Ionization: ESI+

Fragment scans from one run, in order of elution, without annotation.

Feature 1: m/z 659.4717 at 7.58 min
357.2741 = 21 / 383.1423 = 31 / 439.2045 = 107 / 440.2050 = 14 / 495.2667 = 304 / 496.2693 = 58 / 551.3277 = 194 / 552.3302 = 30 / 607.3938 = 98 / 608.3994 = 17 / 659.4697 = 999

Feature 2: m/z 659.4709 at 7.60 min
184.8884 = 17 / 312.2973 = 17 / 357.2779 = 43 / 363.1703 = 16 / 383.1419 = 47 / 439.2034 = 190 / 440.2047 = 31 / 495.2672 = 455 / 496.2690 = 81 / 551.3300 = 321 / 552.3307 = 60 / 607.3903 = 220 / 608.4021 = 28 / 659.4716 = 999

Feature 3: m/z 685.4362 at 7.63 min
685.4358 = 999

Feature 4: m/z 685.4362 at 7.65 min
685.4357 = 999

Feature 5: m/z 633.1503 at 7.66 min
73.0459 = 14 / 149.0434 = 10 / 207.0310 = 15 / 223.0644 = 35 / 224.0614 = 12 / 225.0616 = 28 / 227.0411 = 9 / 267.0004 = 18 / 268.9953 = 20 / 281.0520 = 10 / 282.0538 = 13 / 285.0092 = 14 / 286.0095 = 16 / 287.0049 = 9 / 299.0601 = 19 / 300.0653 = 15 / 301.0597 = 11 / 341.0252 = 8 / 342.0218 = 10 / 343.0149 = 13 / 355.0686 = 47 / 356.0706 = 46 / 357.0673 = 57 / 358.0710 = 25 / 359.0224 = 8 / 360.0346 = 8 / 371.0998 = 9 / 373.0993 = 15 / 374.0992 = 12 / 631.4841 = 12 / 633.1501 = 999

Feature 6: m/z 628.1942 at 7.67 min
73.0457 = 99 / 74.0504 = 61 / 147.0661 = 84 / 149.0450 = 73 / 150.0480 = 49 / 167.0550 = 41 / 184.8923 = 58 / 207.0321 = 69 / 223.0634 = 367 / 224.0678 = 71 / 225.0402 = 206 / 225.0640 = 84 / 226.0671 = 41 / 266.9985 = 235 / 267.9986 = 50 / 268.9973 = 41 / 281.0541 = 225 / 285.0095 = 307 / 286.0113 = 68 / 297.0827 = 68 / 299.0624 = 454 / 300.0618 = 113 / 301.0734 = 48 / 341.0168 = 121 / 342.0186 = 45 / 343.0153 = 44 / 355.0689 = 999 / 356.0707 = 271 / 357.0662 = 144 / 359.0300 = 147 / 360.0258 = 61 / 361.0152 = 44 / 371.1018 = 258 / 429.0891 = 128 / 625.0364 = 189 / 626.0369 = 47

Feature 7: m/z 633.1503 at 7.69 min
90.9813 = 36 / 224.0662 = 50 / 225.0418 = 31 / 357.0671 = 51 / 358.0743 = 37 / 371.1045 = 34 / 633.1483 = 999

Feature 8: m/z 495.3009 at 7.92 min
98.9850 = 49 / 155.0113 = 280 / 184.8905 = 105 / 495.2996 = 999

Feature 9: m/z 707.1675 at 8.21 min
149.0425 = 14 / 223.0636 = 25 / 224.0646 = 9 / 225.0588 = 10 / 266.9987 = 10 / 283.0464 = 19 / 284.0468 = 13 / 285.0092 = 20 / 286.0136 = 10 / 299.0678 = 18 / 300.0654 = 16 / 301.0602 = 13 / 337.2486 = 11 / 341.0189 = 22 / 355.0699 = 26 / 355.2636 = 15 / 356.0706 = 29 / 357.0697 = 37 / 358.0758 = 12 / 359.0471 = 10 / 360.0205 = 14 / 361.0267 = 17 / 371.0915 = 9 / 373.0994 = 17 / 429.0931 = 16 / 430.0908 = 18 / 430.2915 = 11 / 431.0877 = 23 / 446.1278 = 9 / 447.1190 = 12 / 607.3923 = 9 / 704.5070 = 10 / 704.5710 = 10 / 705.4663 = 12 / 705.5289 = 10 / 707.1681 = 999

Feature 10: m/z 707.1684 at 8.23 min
73.0465 = 11 / 149.0432 = 11 / 223.0640 = 33 / 224.0620 = 10 / 225.0456 = 21 / 266.9985 = 9 / 268.9937 = 10 / 281.0482 = 19 / 282.0535 = 12 / 283.0490 = 12 / 285.0054 = 11 / 286.0141 = 9 / 287.0063 = 16 / 298.0852 = 9 / 299.0604 = 18 / 300.0611 = 18 / 301.0606 = 20 / 341.0202 = 11 / 342.0190 = 13 / 343.0161 = 27 / 355.0683 = 43 / 356.0713 = 34 / 357.0674 = 59 / 358.0669 = 22 / 359.0306 = 10 / 360.0286 = 14 / 361.0268 = 22 / 362.0297 = 9 / 371.1038 = 8 / 373.0966 = 18 / 429.0897 = 13 / 430.0911 = 15 / 431.0850 = 19 / 607.3890 = 8 / 705.4703 = 7 / 707.1679 = 999

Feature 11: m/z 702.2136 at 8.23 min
73.0476 = 97 / 149.0438 = 117 / 207.0334 = 103 / 223.0633 = 413 / 224.0651 = 72 / 225.0469 = 64 / 266.9971 = 113 / 268.0012 = 56 / 281.0508 = 274 / 282.0519 = 116 / 285.0135 = 195 / 286.0134 = 72 / 297.0820 = 139 / 299.0628 = 377 / 300.0659 = 112 / 323.2729 = 170 / 341.0197 = 278 / 341.2836 = 185 / 342.0182 = 74 / 342.2829 = 68 / 343.0213 = 72 / 355.0703 = 999 / 356.0710 = 445 / 357.0709 = 232 / 359.0269 = 332 / 360.0289 = 137 / 361.0251 = 63 / 371.1021 = 165 / 372.1023 = 77 / 416.3159 = 317 / 417.3180 = 287 / 429.0902 = 251 / 430.0886 = 179 / 431.0860 = 65 / 445.1183 = 114 / 446.1198 = 52

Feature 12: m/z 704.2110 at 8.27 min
147.0660 = 131 / 184.0734 = 92 / 184.8863 = 85 / 223.0635 = 371 / 225.0428 = 145 / 266.9994 = 156 / 268.9891 = 128 / 281.0510 = 465 / 285.0122 = 272 / 286.0112 = 111 / 297.0782 = 98 / 299.0625 = 411 / 341.0155 = 309 / 342.0218 = 167 / 342.7791 = 101 / 343.0105 = 113 / 355.0707 = 999 / 356.0716 = 392 / 357.0695 = 264 / 359.0249 = 253 / 360.0283 = 305 / 371.0941 = 254 / 418.3231 = 99 / 429.0875 = 171 / 430.0918 = 181 / 702.5204 = 120

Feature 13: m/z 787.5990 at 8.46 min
148.0045 = 107 / 187.0367 = 999 / 188.0421 = 125 / 197.0815 = 63 / 377.2441 = 54 / 447.1949 = 57 / 486.2645 = 171 / 487.2837 = 54 / 488.2717 = 60 / 504.2740 = 90 / 623.5452 = 158 / 624.5596 = 94 / 713.4578 = 88 / 731.4708 = 84 / 787.6019 = 590

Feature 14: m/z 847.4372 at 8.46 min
679.5263 = 999 / 680.5326 = 463 / 681.5339 = 174

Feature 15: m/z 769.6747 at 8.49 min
148.0026 = 138 / 164.9857 = 169 / 165.9852 = 46 / 179.0010 = 401 / 180.0041 = 81 / 180.9798 = 166 / 182.9946 = 42 / 194.9949 = 280 / 195.9975 = 43 / 196.9746 = 89 / 197.0134 = 151 / 199.0084 = 65 / 210.9907 = 99 / 213.0059 = 143 / 214.0076 = 67 / 214.9877 = 89 / 229.0017 = 172 / 249.0800 = 43 / 267.0855 = 49 / 488.2795 = 210 / 489.2896 = 84 / 701.5099 = 46 / 766.5167 = 42 / 769.6713 = 999

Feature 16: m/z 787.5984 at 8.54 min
148.0045 = 93 / 187.0370 = 999 / 188.0383 = 127 / 486.2675 = 190 / 487.2717 = 53 / 504.2793 = 63 / 623.5439 = 151 / 785.5247 = 72 / 786.0125 = 74 / 787.5970 = 682

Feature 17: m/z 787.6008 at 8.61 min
148.0035 = 65 / 184.0732 = 37 / 187.0368 = 999 / 188.0388 = 91 / 197.0810 = 34 / 284.8172 = 48 / 377.3188 = 35 / 486.2590 = 77 / 487.2686 = 55 / 623.5494 = 98 / 624.5521 = 73 / 787.6016 = 421

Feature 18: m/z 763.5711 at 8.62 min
121.0982 = 43 / 163.1459 = 47 / 164.9855 = 57 / 167.0698 = 111 / 269.2317 = 43 / 297.1325 = 41 / 339.2673 = 58 / 464.2856 = 156 / 465.2886 = 48 / 486.2643 = 78 / 763.5706 = 999

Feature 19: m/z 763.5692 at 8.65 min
167.0682 = 98 / 227.1794 = 40 / 321.2623 = 30 / 355.2680 = 38 / 464.2821 = 104 / 469.3168 = 34 / 761.5431 = 32 / 761.5889 = 39 / 763.5696 = 999

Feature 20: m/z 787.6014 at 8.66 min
148.0027 = 68 / 187.0367 = 999 / 188.0417 = 86 / 486.2701 = 121 / 504.2831 = 40 / 623.5471 = 76 / 785.6805 = 40 / 787.6021 = 619

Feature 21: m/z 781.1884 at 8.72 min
149.0434 = 16 / 223.0638 = 44 / 224.0617 = 17 / 225.0463 = 15 / 266.9995 = 19 / 268.0027 = 10 / 268.9928 = 11 / 281.0532 = 30 / 282.0528 = 13 / 283.0534 = 14 / 285.0137 = 17 / 297.0778 = 9 / 299.0640 = 27 / 300.0640 = 19 / 301.0600 = 17 / 341.0157 = 15 / 342.0161 = 13 / 343.0101 = 14 / 355.0700 = 82 / 356.0712 = 65 / 357.0690 = 74 / 358.0674 = 17 / 359.0304 = 21 / 359.0649 = 11 / 360.0285 = 27 / 361.0240 = 16 / 371.1004 = 20 / 372.1078 = 17 / 373.0983 = 24 / 374.0998 = 12 / 429.0902 = 22 / 430.0887 = 14 / 431.0884 = 27 / 432.0898 = 9 / 448.1190 = 9 / 781.1874 = 999

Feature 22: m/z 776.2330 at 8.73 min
73.0475 = 46 / 149.0453 = 93 / 207.0329 = 58 / 223.0635 = 247 / 224.0635 = 63 / 225.0432 = 118 / 267.0001 = 126 / 281.0514 = 274 / 282.0519 = 88 / 283.0478 = 46 / 285.0099 = 168 / 286.0117 = 54 / 297.0836 = 69 / 298.0855 = 41 / 299.0616 = 321 / 300.0637 = 83 / 301.0609 = 63 / 341.0200 = 239 / 342.0196 = 74 / 343.0175 = 46 / 355.0705 = 999 / 356.0712 = 386 / 357.0673 = 202 / 358.0681 = 62 / 359.0291 = 268 / 360.0279 = 74 / 361.0269 = 59 / 371.1019 = 378 / 372.0999 = 121 / 373.0974 = 52 / 415.0355 = 43 / 429.0887 = 248 / 430.0877 = 83 / 431.0857 = 46 / 445.1186 = 122 / 446.1146 = 46

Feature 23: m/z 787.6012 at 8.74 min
148.0047 = 32 / 187.0367 = 548 / 188.0377 = 54 / 486.2667 = 50 / 623.5522 = 66 / 784.1863 = 999 / 785.1844 = 741 / 787.5993 = 311

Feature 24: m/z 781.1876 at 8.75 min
149.0470 = 34 / 223.0644 = 43 / 224.0646 = 25 / 225.0423 = 18 / 266.9986 = 33 / 267.9992 = 19 / 269.0007 = 14 / 281.0476 = 35 / 282.0549 = 26 / 283.0482 = 25 / 285.0127 = 23 / 286.0097 = 17 / 287.0065 = 28 / 297.0816 = 18 / 299.0641 = 44 / 300.0655 = 27 / 301.0575 = 26 / 341.0198 = 39 / 342.0171 = 23 / 343.0175 = 22 / 355.0705 = 98 / 356.0697 = 83 / 357.0677 = 108 / 358.0661 = 23 / 359.0306 = 36 / 360.0269 = 19 / 361.0302 = 20 / 371.0979 = 22 / 372.1030 = 20 / 373.1006 = 30 / 374.1018 = 14 / 429.0875 = 17 / 430.0901 = 23 / 431.0870 = 37 / 446.1171 = 14 / 781.1857 = 999

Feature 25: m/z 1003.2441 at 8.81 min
149.0442 = 50 / 223.0643 = 82 / 224.0627 = 59 / 225.0408 = 54 / 225.0610 = 67 / 267.0007 = 52 / 281.0474 = 54 / 282.0547 = 62 / 285.0108 = 36 / 286.0121 = 51 / 295.1000 = 46 / 299.0622 = 142 / 301.0616 = 85 / 341.0193 = 87 / 342.0186 = 81 / 343.0043 = 42 / 355.0686 = 520 / 356.0717 = 293 / 357.0713 = 248 / 358.0659 = 61 / 359.0367 = 48 / 360.0352 = 66 / 361.0291 = 88 / 371.1004 = 171 / 372.1014 = 106 / 373.0970 = 181 / 374.0859 = 39 / 416.0402 = 37 / 429.0881 = 187 / 430.0901 = 139 / 431.0856 = 144 / 432.0848 = 42 / 445.1228 = 101 / 447.1141 = 93 / 503.1058 = 73 / 1003.2435 = 999

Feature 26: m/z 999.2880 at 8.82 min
149.0455 = 52 / 207.0332 = 81 / 221.0852 = 42 / 223.0635 = 135 / 224.0622 = 33 / 225.0396 = 42 / 239.0915 = 36 / 266.9987 = 82 / 268.0012 = 34 / 281.0521 = 125 / 282.0511 = 43 / 285.0137 = 53 / 297.0789 = 72 / 299.0614 = 177 / 300.0615 = 54 / 341.0185 = 199 / 343.0176 = 33 / 355.0711 = 999 / 356.0718 = 256 / 357.0699 = 209 / 358.0714 = 48 / 359.0282 = 265 / 360.0297 = 127 / 361.0257 = 62 / 371.1034 = 491 / 372.1015 = 165 / 373.0993 = 134 / 415.0272 = 34 / 429.0867 = 421 / 430.0870 = 168 / 431.0858 = 83 / 445.1200 = 186 / 446.1207 = 94 / 447.1157 = 74 / 503.1105 = 43 / 505.1048 = 55

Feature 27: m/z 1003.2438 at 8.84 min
221.0843 = 63 / 223.0657 = 139 / 225.0442 = 57 / 266.9963 = 68 / 281.0526 = 113 / 286.0081 = 52 / 297.0835 = 62 / 299.0645 = 89 / 300.0624 = 83 / 301.0624 = 72 / 341.0207 = 69 / 342.0221 = 126 / 355.0715 = 529 / 356.0715 = 264 / 357.0716 = 162 / 358.0653 = 83 / 359.0278 = 171 / 360.0314 = 120 / 361.0210 = 78 / 371.0985 = 357 / 372.0988 = 193 / 373.0994 = 176 / 374.0980 = 86 / 429.0886 = 170 / 430.0939 = 167 / 431.0853 = 70 / 432.0901 = 84 / 445.1296 = 113 / 446.1231 = 77 / 447.1156 = 77 / 504.1026 = 62 / 1003.2441 = 999

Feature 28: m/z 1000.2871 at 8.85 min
149.0447 = 65 / 167.0548 = 66 / 221.0847 = 108 / 223.0630 = 195 / 239.0954 = 43 / 266.9998 = 116 / 281.0524 = 194 / 285.0099 = 206 / 297.0829 = 101 / 299.0583 = 227 / 300.0613 = 87 / 301.0582 = 77 / 341.0212 = 170 / 342.0174 = 57 / 343.0345 = 40 / 355.0721 = 999 / 356.0734 = 435 / 357.0668 = 258 / 358.0630 = 89 / 359.0284 = 235 / 360.0284 = 103 / 371.0990 = 505 / 372.0979 = 149 / 373.1018 = 116 / 374.1016 = 103 / 415.0403 = 93 / 417.0438 = 46 / 429.0898 = 513 / 430.0955 = 173 / 431.0880 = 103 / 445.1200 = 181 / 447.1108 = 68 / 503.1047 = 81 / 504.1109 = 97

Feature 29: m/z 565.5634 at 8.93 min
264.2682 = 109 / 281.2960 = 114 / 282.2797 = 999 / 283.2827 = 234 / 299.3083 = 111 / 300.3109 = 57 / 309.3226 = 112 / 310.3124 = 483 / 311.3127 = 101 / 327.3359 = 230 / 563.3785 = 130 / 565.5672 = 85

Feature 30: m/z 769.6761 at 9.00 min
148.0068 = 51 / 163.1439 = 36 / 164.9866 = 121 / 167.0727 = 77 / 179.0017 = 389 / 180.0027 = 100 / 180.9813 = 90 / 181.0833 = 34 / 194.9969 = 290 / 196.9781 = 42 / 197.0122 = 137 / 198.9887 = 31 / 199.9869 = 31 / 203.1821 = 34 / 210.9907 = 83 / 213.0073 = 107 / 214.9855 = 51 / 229.0017 = 119 / 230.0035 = 46 / 230.9971 = 32 / 249.0803 = 61 / 263.0939 = 54 / 267.0865 = 85 / 281.1007 = 68 / 297.0991 = 29 / 417.2610 = 35 / 431.2919 = 30 / 435.2734 = 90 / 436.2729 = 36 / 449.2925 = 51 / 488.2801 = 115 / 519.3748 = 29 / 766.6225 = 49 / 769.6736 = 999

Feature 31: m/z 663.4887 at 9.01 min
311.2994 = 107 / 421.2663 = 174 / 439.2045 = 139 / 440.2067 = 35 / 495.2710 = 227 / 496.2804 = 76 / 551.3287 = 123 / 552.3352 = 33 / 576.4606 = 116 / 607.3890 = 48 / 608.4034 = 46 / 645.4827 = 52 / 661.4431 = 44 / 661.5010 = 65 / 663.4924 = 999

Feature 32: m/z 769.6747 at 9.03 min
147.1159 = 35 / 164.9816 = 96 / 167.0692 = 81 / 179.0004 = 344 / 180.0003 = 54 / 180.9824 = 145 / 191.0654 = 38 / 194.9971 = 272 / 195.9924 = 58 / 196.9779 = 68 / 197.0118 = 158 / 198.0089 = 58 / 198.9975 = 59 / 210.9915 = 73 / 213.0063 = 117 / 214.9858 = 105 / 229.0011 = 67 / 263.0995 = 65 / 265.0878 = 45 / 267.0894 = 80 / 281.1074 = 88 / 283.0834 = 51 / 435.2761 = 71 / 450.2899 = 41 / 451.2651 = 34 / 488.2777 = 83 / 489.2783 = 34 / 766.6085 = 54 / 767.5734 = 44 / 767.6199 = 47 / 769.6717 = 999

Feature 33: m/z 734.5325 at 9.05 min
379.2448 = 53 / 734.5350 = 999

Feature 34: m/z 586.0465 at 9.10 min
393.9708 = 57 / 475.9942 = 67 / 558.0142 = 999 / 559.0192 = 139 / 586.0466 = 215

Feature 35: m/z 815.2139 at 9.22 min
73.0479 = 80 / 147.0658 = 174 / 149.0439 = 239 / 167.0558 = 88 / 207.0328 = 75 / 221.0845 = 337 / 222.0834 = 89 / 225.0425 = 144 / 226.0455 = 57 / 239.0966 = 296 / 266.9991 = 151 / 281.0503 = 392 / 282.0509 = 110 / 283.0507 = 86 / 285.0097 = 208 / 286.0128 = 78 / 299.0612 = 415 / 300.0626 = 128 / 301.0588 = 74 / 326.9685 = 73 / 341.0174 = 161 / 342.0170 = 98 / 344.9795 = 53 / 355.0709 = 999 / 356.0715 = 446 / 357.0701 = 259 / 358.0731 = 60 / 359.0293 = 229 / 360.0287 = 106 / 400.9829 = 70 / 415.0381 = 243 / 416.0346 = 65 / 417.0424 = 66 / 429.0885 = 87 / 535.2686 = 52 / 813.5693 = 59

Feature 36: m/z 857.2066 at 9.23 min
301.0602 = 43 / 355.0678 = 66 / 356.0710 = 55 / 357.0674 = 112 / 358.0646 = 38 / 359.0706 = 34 / 361.0283 = 41 / 855.2053 = 999 / 857.2046 = 728

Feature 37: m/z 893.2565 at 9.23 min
147.0641 = 43 / 149.0454 = 126 / 221.0847 = 136 / 223.0637 = 141 / 225.0385 = 37 / 239.0993 = 62 / 240.0959 = 35 / 267.0001 = 57 / 281.0513 = 221 / 282.0531 = 68 / 285.0099 = 156 / 287.0034 = 39 / 297.0854 = 59 / 299.0610 = 262 / 300.0613 = 56 / 341.0171 = 182 / 342.0190 = 74 / 343.0260 = 33 / 355.0699 = 999 / 356.0714 = 479 / 357.0688 = 248 / 358.0638 = 54 / 359.0294 = 242 / 360.0330 = 50 / 361.0269 = 84 / 371.1003 = 274 / 372.0993 = 69 / 373.1019 = 59 / 415.0390 = 92 / 416.0317 = 43 / 417.0359 = 46 / 429.0881 = 252 / 430.0905 = 89 / 431.0886 = 70 / 445.1229 = 69 / 503.1069 = 75

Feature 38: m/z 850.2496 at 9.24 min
147.0644 = 58 / 149.0443 = 71 / 223.0641 = 178 / 225.0442 = 92 / 266.9965 = 71 / 281.0516 = 168 / 285.0111 = 104 / 287.0055 = 36 / 297.0858 = 66 / 298.0892 = 38 / 299.0611 = 251 / 300.0609 = 55 / 301.0549 = 67 / 303.0218 = 32 / 341.0179 = 140 / 355.0707 = 999 / 356.0700 = 270 / 357.0680 = 149 / 359.0313 = 220 / 360.0258 = 74 / 361.0250 = 43 / 371.1023 = 355 / 372.1053 = 67 / 373.0942 = 49 / 415.0373 = 43 / 429.0865 = 184 / 430.0893 = 112 / 431.0829 = 46 / 445.1215 = 68 / 447.1157 = 49 / 681.5372 = 44

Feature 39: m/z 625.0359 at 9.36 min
477.9891 = 44 / 540.0066 = 114 / 558.0168 = 35 / 622.0288 = 999 / 623.0315 = 177

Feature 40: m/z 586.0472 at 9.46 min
349.9641 = 39 / 362.1886 = 47 / 393.9688 = 81 / 413.9757 = 105 / 418.2481 = 265 / 419.2557 = 76 / 427.2486 = 89 / 455.9886 = 97 / 474.3140 = 534 / 475.3180 = 308 / 475.9953 = 161 / 476.3200 = 47 / 496.0089 = 42 / 530.3787 = 212 / 531.3776 = 99 / 558.0150 = 999 / 559.0197 = 175 / 583.2975 = 56 / 586.0466 = 272
